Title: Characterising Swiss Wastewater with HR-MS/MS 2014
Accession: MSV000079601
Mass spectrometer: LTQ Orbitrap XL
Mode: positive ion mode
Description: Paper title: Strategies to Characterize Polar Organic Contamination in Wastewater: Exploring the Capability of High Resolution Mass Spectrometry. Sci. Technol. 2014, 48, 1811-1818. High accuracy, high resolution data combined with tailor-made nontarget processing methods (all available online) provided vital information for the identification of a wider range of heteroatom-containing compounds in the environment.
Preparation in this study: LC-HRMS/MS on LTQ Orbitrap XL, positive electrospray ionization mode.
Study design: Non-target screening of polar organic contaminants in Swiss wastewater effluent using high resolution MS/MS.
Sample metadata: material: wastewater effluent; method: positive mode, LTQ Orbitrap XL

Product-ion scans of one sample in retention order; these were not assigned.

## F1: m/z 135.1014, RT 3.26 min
strong (>30%): 88.952 116.999
medium (5-30%): 102.881
weak (<5%): 59.031 106.921

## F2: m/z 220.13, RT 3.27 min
strong (>30%): 94.856 201.977 202.994
medium (5-30%): 95.887 125.935 173.943 175.026 192.031
weak (<5%): 175.954 184.911

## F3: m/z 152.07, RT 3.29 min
strong (>30%): 134.961
medium (5-30%): 109.990 124.054 133.937
weak (<5%): 103.907 108.962

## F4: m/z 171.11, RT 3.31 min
strong (>30%): 88.926 152.897 153.886
medium (5-30%): 72.933 111.020 125.938 138.929 143.026
weak (<5%): 125.016 127.992

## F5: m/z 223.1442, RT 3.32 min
strong (>30%): 206.951
medium (5-30%): 139.065 139.912 164.893 178.978 182.937 189.085 192.903 197.038 208.021

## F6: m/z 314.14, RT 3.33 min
strong (>30%): 144.930 145.951 206.979 208.008 225.963 296.049
medium (5-30%): 164.067 224.978 270.006 296.973

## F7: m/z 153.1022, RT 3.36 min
strong (>30%): 83.887
medium (5-30%): 134.963 135.964
weak (<5%): 69.970 111.068 125.015

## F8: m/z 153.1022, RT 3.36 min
strong (>30%): 84.044 153.102
medium (5-30%): 70.065 107.060 137.070 138.078
weak (<5%): 76.972 93.069 123.092 124.885

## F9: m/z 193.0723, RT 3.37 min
strong (>30%): 137.935 162.931 176.894
medium (5-30%): 106.976 149.009 150.110 151.021 152.975 166.936 177.990

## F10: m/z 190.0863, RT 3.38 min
strong (>30%): 159.884 173.968
medium (5-30%): 127.973 156.000 163.959 174.894
weak (<5%): 116.137 121.864 135.984 148.938

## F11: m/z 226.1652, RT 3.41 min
strong (>30%): 207.943 208.935
medium (5-30%): 163.984 165.964 167.958 169.970 177.909 179.944 183.921 189.893

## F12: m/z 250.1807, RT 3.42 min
strong (>30%): 160.904 232.028
medium (5-30%): 90.966 149.954 157.947 203.982 206.003 213.966 218.045 232.906

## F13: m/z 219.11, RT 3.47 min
strong (>30%): 200.973
medium (5-30%): 136.859 159.016 159.988 173.024 186.877 187.948 191.077 201.863 203.018

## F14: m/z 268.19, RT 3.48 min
strong (>30%): 181.970 182.985 250.017
medium (5-30%): 106.924 116.893 139.944 204.929 208.907 209.972 250.945

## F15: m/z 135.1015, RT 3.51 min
strong (>30%): 72.996 88.961 116.992
medium (5-30%): 106.960
weak (<5%): 59.000

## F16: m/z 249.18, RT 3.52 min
strong (>30%): 231.017
medium (5-30%): 168.979 189.021 202.994 205.003 207.005 220.999 231.972
weak (<5%): 148.990 163.025

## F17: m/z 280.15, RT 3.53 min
strong (>30%): 261.996
medium (5-30%): 179.899 219.944 234.026 235.032 236.018 247.946 263.042
weak (<5%): 216.066 218.124

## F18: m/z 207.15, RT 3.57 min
strong (>30%): 188.977
medium (5-30%): 71.990 132.893 144.979 150.968 161.028 161.977 164.997 178.956 189.933

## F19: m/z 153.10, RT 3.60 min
strong (>30%): 134.910
medium (5-30%): 83.978 106.986 108.906 110.997 125.044 135.940 137.982
weak (<5%): 95.110 123.047

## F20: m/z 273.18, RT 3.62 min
strong (>30%): 195.968 230.996
medium (5-30%): 120.993 148.949 149.975 166.958 255.024
weak (<5%): 192.982 212.906 226.977

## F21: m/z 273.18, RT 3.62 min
strong (>30%): 196.102
medium (5-30%): 121.138 149.090 150.096 167.067 231.138 255.175
weak (<5%): 102.121 139.074 193.049

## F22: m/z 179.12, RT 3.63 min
strong (>30%): 136.955 160.894
medium (5-30%): 71.935 107.848 150.991 162.003
weak (<5%): 103.031 132.946 146.942 150.196

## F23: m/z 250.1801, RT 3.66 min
strong (>30%): 232.039
medium (5-30%): 157.926 162.998 232.945
weak (<5%): 90.995 99.862 190.179 206.001 206.977 222.014

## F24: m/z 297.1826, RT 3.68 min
strong (>30%): 122.902 233.995 260.997 262.008 278.996
medium (5-30%): 186.988 251.006 251.965 280.032 282.054

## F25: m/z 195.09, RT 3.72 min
strong (>30%): 137.950 152.907 176.957
medium (5-30%): 88.963 148.956 151.012 162.942 164.089 166.975 178.044

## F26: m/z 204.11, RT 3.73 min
strong (>30%): 158.962 186.932
medium (5-30%): 93.976 110.863 158.065 173.022 175.878 185.973 189.025
weak (<5%): 162.045

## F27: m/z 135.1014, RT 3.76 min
strong (>30%): 72.978 89.008 117.088
medium (5-30%): 69.000 102.917 106.953

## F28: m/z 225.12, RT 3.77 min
strong (>30%): 182.964 206.953
medium (5-30%): 93.885 139.916 178.956 181.025 196.942 207.933
weak (<5%): 165.054 188.966

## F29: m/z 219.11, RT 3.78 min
strong (>30%): 190.936 200.991
medium (5-30%): 155.043 158.899 160.007 172.931 174.927 186.990 201.882 203.004

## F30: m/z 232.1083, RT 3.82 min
strong (>30%): 204.014 213.970
medium (5-30%): 158.950 186.924
weak (<5%): 172.949 214.867

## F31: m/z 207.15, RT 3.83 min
strong (>30%): 161.946
medium (5-30%): 136.964 160.935 188.966 189.790
weak (<5%): 147.058 165.038 175.032 179.081

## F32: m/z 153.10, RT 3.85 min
strong (>30%): 134.987 135.995
medium (5-30%): 82.965 84.019 97.011 109.028 109.972 110.950 120.927 125.004

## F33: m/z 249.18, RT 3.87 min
strong (>30%): 230.983
medium (5-30%): 163.917 179.002 189.048 202.970 204.954 221.035 232.000
weak (<5%): 207.027 217.024

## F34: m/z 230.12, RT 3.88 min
strong (>30%): 212.037 212.915
medium (5-30%): 104.908 170.062 174.046 183.926 187.957 197.930 201.977 214.985

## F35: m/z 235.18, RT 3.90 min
strong (>30%): 85.907 216.975
medium (5-30%): 178.997 188.956 206.882 217.906
weak (<5%): 137.871 190.968 191.939 192.938

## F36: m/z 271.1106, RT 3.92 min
strong (>30%): 252.958 253.957
medium (5-30%): 86.039 151.052 224.922 226.960 228.997 235.009 239.055 243.106

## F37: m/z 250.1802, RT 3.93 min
strong (>30%): 118.907 231.958
medium (5-30%): 129.966 137.959 164.902 188.103 203.953 205.987 222.025 232.995

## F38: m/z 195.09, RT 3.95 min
strong (>30%): 137.952 176.904
medium (5-30%): 149.035 150.956 151.881 167.032 177.981
weak (<5%): 109.959 153.043 163.009

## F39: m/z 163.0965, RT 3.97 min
strong (>30%): 123.920
medium (5-30%): 69.962 118.993 122.939 132.952 133.899 136.935 138.068 146.939 147.863

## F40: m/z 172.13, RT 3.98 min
strong (>30%): 153.921
medium (5-30%): 88.962 97.906 111.972 125.969 127.966 154.871
weak (<5%): 114.002 129.899 144.066

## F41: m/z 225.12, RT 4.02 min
strong (>30%): 142.934 206.983 207.858
medium (5-30%): 163.915
weak (<5%): 140.019 152.912 179.005 180.999 183.047 192.948

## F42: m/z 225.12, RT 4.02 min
strong (>30%): 143.063
medium (5-30%): 128.040 134.060 162.054 164.071
weak (<5%): 126.092 137.070 138.055 163.180 165.021

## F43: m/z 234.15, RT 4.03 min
strong (>30%): 200.921 216.004 216.943 218.922
medium (5-30%): 109.040 147.911 187.908 189.956 202.010 206.022

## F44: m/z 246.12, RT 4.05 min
strong (>30%): 95.980 97.005 227.927
medium (5-30%): 121.892 138.063 200.003 204.012 217.961 228.955
weak (<5%): 202.068

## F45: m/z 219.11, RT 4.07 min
strong (>30%): 200.978
medium (5-30%): 158.952 159.863 172.978 174.911 177.005 186.921 190.973 201.948 203.166

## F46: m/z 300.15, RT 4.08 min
strong (>30%): 226.959 281.970
medium (5-30%): 150.002 200.009 253.986 255.960 264.089 265.068 272.039 283.031

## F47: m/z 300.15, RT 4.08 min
strong (>30%): 227.058
medium (5-30%): 150.089 157.937 184.016 217.785
weak (<5%): 61.019 62.982 118.161 200.033 251.019

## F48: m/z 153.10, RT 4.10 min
strong (>30%): 134.915
medium (5-30%): 83.894 93.054 111.029 120.920 135.864
weak (<5%): 96.036 107.091 124.938

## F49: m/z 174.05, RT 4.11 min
strong (>30%): 145.961
medium (5-30%): 131.971 141.930 156.012
weak (<5%): 104.028 145.080 156.968

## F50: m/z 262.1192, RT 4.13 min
strong (>30%): 134.944 246.007
medium (5-30%): 203.976 217.961 219.040 219.990 222.039 231.993 235.947 246.972

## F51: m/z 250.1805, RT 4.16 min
strong (>30%): 232.038
medium (5-30%): 118.942 128.880 160.930 189.999 203.956 206.116 217.935 232.870 234.995

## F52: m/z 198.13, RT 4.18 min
strong (>30%): 155.960 179.947 180.888
medium (5-30%): 113.967 121.947 137.984 151.978 152.960 165.973 169.979

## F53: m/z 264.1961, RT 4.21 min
strong (>30%): 134.956 171.989 217.930 245.926
medium (5-30%): 90.897 174.984 218.973 219.975 232.042 247.058

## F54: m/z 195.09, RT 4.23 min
strong (>30%): 137.953 176.926
medium (5-30%): 135.065 138.950 148.979 149.916 150.998 152.883 167.050 177.832

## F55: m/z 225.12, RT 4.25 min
strong (>30%): 206.938
medium (5-30%): 123.000 139.924 164.949 178.884 180.898 182.996 188.936 192.880 207.923

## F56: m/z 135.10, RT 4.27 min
strong (>30%): 73.024 89.024 92.997 116.964
medium (5-30%): 79.031

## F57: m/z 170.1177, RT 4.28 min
strong (>30%): 153.917
medium (5-30%): 88.883 90.000 112.003 114.037 126.013 127.881 130.052 144.023 154.889

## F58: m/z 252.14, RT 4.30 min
strong (>30%): 206.012 233.998 234.982
medium (5-30%): 128.903 148.944 163.032 165.051 192.055 208.059 223.974

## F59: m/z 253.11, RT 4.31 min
strong (>30%): 152.940 206.918 235.014
medium (5-30%): 192.943 209.027 210.970 217.068 220.885 225.050 235.951

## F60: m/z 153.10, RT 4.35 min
strong (>30%): 109.007 135.021
medium (5-30%): 83.944 94.902 106.971 110.078 110.868 125.066 135.847
weak (<5%): 120.966
